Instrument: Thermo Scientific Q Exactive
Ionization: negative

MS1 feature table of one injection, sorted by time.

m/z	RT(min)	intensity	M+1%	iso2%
144.067	14.03	1.0e5	-	-
92.034	14.03	9.8e4	-	-
145.087	14.03	9.4e4	-	-
158.082	14.03	8.4e4	-	-
104.021	14.03	8.2e4	-	-
118.051	14.03	7.0e4	-	-
83.001	14.03	5.6e4	-	-
99.009	14.03	5.4e4	-	-
271.228	14.03	5.0e4	-	-
153.017	14.03	4.7e4	-	-
127.015	14.03	4.2e4	-	-
172.098	14.03	4.1e4	-	-
102.020	14.03	3.6e4	-	-
352.213	14.03	3.2e4	-	-
255.197	14.03	3.2e4	-	-
221.155	14.03	3.1e4	-	-
98.974	14.04	3.0e4	-	-
140.964	14.18	1.3e5	-	-
140.963	14.32	1.5e5	-	-
141.071	14.33	1.5e5	-	-
303.233	14.39	4.6e4	-	-
140.964	14.40	1.5e5	-	-
101.061	14.44	8.6e4	-	-
105.955	14.44	2.9e4	-	-
96.939	14.47	4.4e4	-	-
140.963	14.48	1.4e5	-	-
154.940	14.53	4.1e4	-	-
120.987	14.54	2.8e4	-	-
141.071	14.55	1.5e5	-	-
156.999	14.55	1.4e5	-	-
179.038	14.56	2.5e5	-	-
97.000	14.56	4.2e4	-	-
155.064	14.56	4.0e4	-	-
83.049	14.57	3.5e4	-	-
98.974	14.57	2.8e4	-	-
96.939	14.59	4.2e4	-	-
83.001	14.59	3.6e4	-	-
140.963	14.63	1.5e5	-	-
97.001	14.79	3.7e4	-	-
141.071	14.81	1.5e5	-	-
143.991	14.83	5.5e4	-	-
280.957	14.84	3.8e4	-	-
141.070	14.87	1.3e5	-	-
142.996	14.91	2.8e4	-	-
140.963	15.04	1.4e5	-	-
198.954	15.07	6.3e4	-	-
246.981	15.10	4.9e4	-	-
340.924	15.11	2.8e4	-	-
155.064	15.15	4.1e4	-	-
83.001	15.15	3.3e4	-	-
181.009	15.16	6.3e4	-	-
140.963	15.28	1.5e5	-	-
204.971	15.28	5.5e4	-	-
83.001	15.28	3.8e4	-	-
141.071	15.31	1.2e5	-	-
105.955	15.36	3.7e4	-	-
140.964	15.38	1.7e5	-	-
196.994	15.42	5.1e4	-	-
189.077	15.42	3.9e4	-	-
217.072	15.42	3.0e4	-	-
141.071	15.43	1.3e5	-	-
132.868	15.43	9.7e4	-	-
156.998	15.44	1.2e5	-	-
213.015	15.44	5.8e4	-	-
205.072	15.45	5.3e4	-	-
314.946	15.45	2.8e4	-	-
141.070	15.46	1.8e5	-	-
97.000	15.46	5.9e4	-	-
299.006	15.46	3.2e4	-	-
220.996	15.46	2.9e4	-	-
83.049	15.47	3.7e4	-	-
132.982	15.48	4.2e4	-	-
174.955	15.48	3.4e4	-	-
134.865	15.49	6.3e4	-	-
134.866	15.49	4.5e4	-	-
202.029	15.50	3.0e4	-	-
154.947	15.51	2.2e5	-	-
157.108	15.51	2.9e4	-	-
88.040	15.52	8.5e4	-	-
224.803	15.52	4.4e4	-	-
215.838	15.53	1.3e5	-	-
278.000	15.53	3.0e4	-	-
174.992	15.54	2.0e5	-	-
133.051	15.54	8.6e4	-	-
298.931	15.54	7.0e4	-	-
217.836	15.54	5.3e4	-	-
96.976	15.55	1.5e5	-	-
141.071	15.55	8.8e4	-	-
179.056	15.55	7.0e4	-	-
254.959	15.55	5.2e4	-	-
505.988	15.55	2.9e4	-	-
221.067	15.55	2.8e4	-	-
184.098	15.56	2.0e5	-	-
123.056	15.56	1.4e5	-	-
269.212	15.56	9.4e4	-	-
98.972	15.56	9.0e4	-	-
163.025	15.56	8.8e4	-	-
114.934	15.56	7.0e4	-	-
205.035	15.56	6.8e4	-	-
129.077	15.56	6.8e4	-	-
87.020	15.56	6.7e4	-	-
177.040	15.56	6.0e4	-	-
175.025	15.56	4.5e4	-	-
241.108	15.56	4.4e4	-	-
303.145	15.56	4.3e4	-	-
294.179	15.56	4.0e4	-	-
189.040	15.56	3.8e4	-	-
356.862	15.56	3.5e4	-	-
456.846	15.56	3.2e4	-	-
219.051	15.56	3.1e4	-	-
321.155	15.56	3.1e4	-	-
230.103	15.56	3.0e4	-	-
139.076	15.56	2.9e4	-	-
319.140	15.56	2.8e4	-	-
272.883	15.57	2.5e5	-	-
99.926	15.57	1.9e5	-	-
314.905	15.57	1.6e5	-	-
117.929	15.57	1.5e5	-	-
336.887	15.57	8.5e4	-	-
115.004	15.57	6.0e4	-	-
273.883	15.57	4.1e4	-	-
434.864	15.57	4.1e4	-	-
171.911	15.57	3.2e4	-	-
135.895	15.57	3.1e4	-	-
216.928	15.58	3.2e5	-	-
134.895	15.58	2.7e5	-	-
158.939	15.58	2.0e5	-	-
143.916	15.58	1.2e5	-	-
136.892	15.58	8.8e4	-	-
173.082	15.58	7.2e4	-	-
194.030	15.58	6.4e4	-	-
178.884	15.58	6.4e4	-	-
118.927	15.58	3.2e4	-	-
118.999	15.58	3.0e4	-	-
172.106	15.58	2.8e4	-	-
274.872	15.59	1.9e5	-	-
159.965	15.59	1.8e5	-	-
197.895	15.59	1.4e5	-	-
198.918	15.59	8.4e4	-	-
173.009	15.59	5.6e4	-	-
161.914	15.59	4.2e4	-	-
121.072	15.59	3.6e4	-	-
292.923	15.60	1.2e5	-	-
116.983	15.60	8.1e4	-	-
412.882	15.60	6.5e4	-	-
190.935	15.60	4.4e4	-	-
334.880	15.60	3.9e4	-	-
115.921	15.60	3.8e4	-	-
168.043	15.60	3.7e4	-	-
98.956	15.60	3.3e4	-	-
198.893	15.60	3.2e4	-	-
272.924	15.60	3.0e4	-	-
348.912	15.60	2.8e4	-	-
74.024	15.61	2.2e5	-	-
236.903	15.61	9.1e4	-	-
314.880	15.61	7.5e4	-	-
122.061	15.61	5.7e4	-	-
242.080	15.61	5.6e4	-	-
158.925	15.61	4.6e4	-	-
174.937	15.61	3.6e4	-	-
182.009	15.61	3.2e4	-	-
102.056	15.62	1.4e5	-	-
80.963	15.62	5.2e4	-	-
124.052	15.63	2.6e5	-	-
116.035	15.63	2.4e5	-	-
96.939	15.63	2.0e5	-	-
95.025	15.63	1.7e5	-	-
82.041	15.63	1.3e5	-	-
130.051	15.63	1.2e5	-	-
92.034	15.63	1.2e5	-	-
118.051	15.63	1.1e5	-	-
136.040	15.63	1.1e5	-	-
99.047	15.63	8.8e4	-	-
108.046	15.63	8.5e4	-	-
144.067	15.63	7.7e4	-	-
77.015	15.63	7.5e4	-	-
97.041	15.63	7.3e4	-	-
110.036	15.63	7.1e4	-	-
158.082	15.63	7.0e4	-	-
352.213	15.63	6.0e4	-	-
196.073	15.63	5.9e4	-	-
110.025	15.63	5.8e4	-	-
173.118	15.63	5.4e4	-	-
94.972	15.63	4.8e4	-	-
139.051	15.63	4.7e4	-	-
142.051	15.63	4.5e4	-	-
166.087	15.63	4.4e4	-	-
172.098	15.63	4.0e4	-	-
92.025	15.63	3.8e4	-	-
99.020	15.63	3.6e4	-	-
143.092	15.63	3.5e4	-	-
150.067	15.63	3.4e4	-	-
115.051	15.63	3.3e4	-	-
171.087	15.63	3.2e4	-	-
107.036	15.63	2.9e4	-	-
255.197	15.63	2.9e4	-	-
138.056	15.63	2.9e4	-	-
113.036	15.63	2.8e4	-	-
141.067	15.63	2.8e4	-	-
276.895	15.66	3.2e4	-	-
